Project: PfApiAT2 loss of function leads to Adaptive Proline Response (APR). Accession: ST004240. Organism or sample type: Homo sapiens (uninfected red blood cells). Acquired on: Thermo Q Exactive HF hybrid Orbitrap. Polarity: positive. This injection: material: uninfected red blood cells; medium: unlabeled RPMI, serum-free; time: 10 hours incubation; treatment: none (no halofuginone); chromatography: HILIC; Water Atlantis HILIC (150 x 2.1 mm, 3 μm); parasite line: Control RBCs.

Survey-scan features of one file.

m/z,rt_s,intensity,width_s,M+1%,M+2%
395.363,121,4.0e5,2,-,-
359.160,121,3.3e5,3,-,-
399.394,121,3.3e5,2,-,-
263.237,121,2.9e5,3,-,-
306.279,121,2.4e5,3,-,-
225.112,121,2.2e5,6,-,-
390.313,121,2.2e5,3,-,-
256.117,121,1.6e6,3,12,-
287.139,121,4.0e5,3,31,-
184.097,121,3.2e5,3,-,-
151.096,121,2.6e5,7,-,-
308.258,121,5.9e5,2,20,-
374.302,121,5.7e5,3,23,-
152.070,121,5.4e5,3,-,-
100.076,121,3.8e5,5,-,-
532.355,121,2.3e5,4,-,-
496.244,121,2.1e5,3,-,-
345.144,122,8.9e5,4,25,-
278.247,122,7.8e5,3,19,-
627.244,122,6.9e5,7,40,17
283.154,122,5.9e5,6,-,-
113.060,122,2.8e5,15,-,-
327.134,122,2.7e5,3,-,-
340.321,122,2.4e5,3,-,-
361.175,122,2.1e6,2,20,5
319.284,122,1.3e6,2,20,-
249.206,122,1.1e6,2,13,-
336.310,122,9.2e5,2,18,-
228.232,122,4.6e5,3,-,-
599.250,122,4.0e5,5,44,-
318.191,122,2.6e5,4,-,-
251.128,122,2.4e5,6,-,-
171.101,122,2.3e5,7,-,-
326.305,122,9.7e5,3,23,-
169.086,122,6.0e5,6,-,-
139.075,122,3.7e5,8,-,-
285.123,122,3.5e5,4,-,-
393.165,122,3.2e5,2,-,-
414.321,122,2.9e5,2,-,-
537.535,122,2.8e5,2,-,-
180.065,122,2.7e5,4,-,-
343.165,122,2.6e5,3,-,-
403.150,122,2.4e5,3,-,-
227.128,123,3.7e5,7,-,-
366.300,123,3.6e5,3,-,-
371.123,123,3.2e5,3,-,-
348.289,123,2.5e5,4,-,-
308.279,123,2.3e5,2,-,-
307.247,123,1.0e6,3,-,-
400.305,123,8.0e5,2,29,-
223.169,123,2.8e5,5,-,-
324.274,123,2.8e5,2,-,-
383.279,123,2.4e5,2,-,-
166.086,123,1.3e6,2,-,-
225.148,123,6.4e5,5,-,-
265.143,123,3.8e5,7,-,-
253.143,123,3.1e5,7,-,-
197.117,123,2.6e5,8,-,-
267.159,123,2.2e6,3,14,-
123.081,123,1.4e6,7,-,-
394.352,123,1.4e6,2,20,-
631.275,123,1.4e6,3,47,-
291.216,123,1.3e6,2,-,-
200.201,123,9.0e5,2,-,-
298.273,123,7.9e5,2,-,-
370.331,123,7.4e5,2,-,-
351.216,123,7.2e5,3,21,-
324.289,123,7.0e5,2,-,-
377.325,123,6.8e5,3,-,-
141.091,123,5.9e5,7,-,-
340.248,123,5.2e5,2,-,-
165.091,123,5.2e5,8,-,-
97.065,123,4.3e5,9,-,-
233.174,123,3.9e5,2,-,-
235.154,123,3.5e5,2,-,-
207.138,123,3.5e5,5,-,-
302.196,123,3.4e5,3,-,-
308.243,123,3.3e5,2,-,-
382.316,123,3.1e5,2,-,-
408.368,123,3.1e5,2,-,-
179.107,123,3.0e5,9,-,-
277.237,123,2.7e5,2,-,-
159.117,123,2.6e5,8,-,-
201.112,123,2.5e5,6,-,-
337.200,123,2.3e5,4,-,-
421.277,123,2.3e5,2,-,-
125.060,123,2.3e5,7,-,-
417.263,123,2.1e5,3,-,-
365.195,123,2.1e5,6,-,-
183.102,124,1.4e6,6,11,-
380.336,124,9.6e5,2,22,-
155.106,124,9.4e5,3,-,-
250.177,124,8.0e5,2,-,-
95.086,124,7.8e5,2,-,-
245.194,124,7.5e5,3,-,-
198.076,124,7.3e5,3,-,-
347.159,124,7.1e5,3,27,-
367.210,124,7.0e5,3,26,-
391.149,124,6.9e5,2,-,-
109.065,124,6.3e5,3,-,-
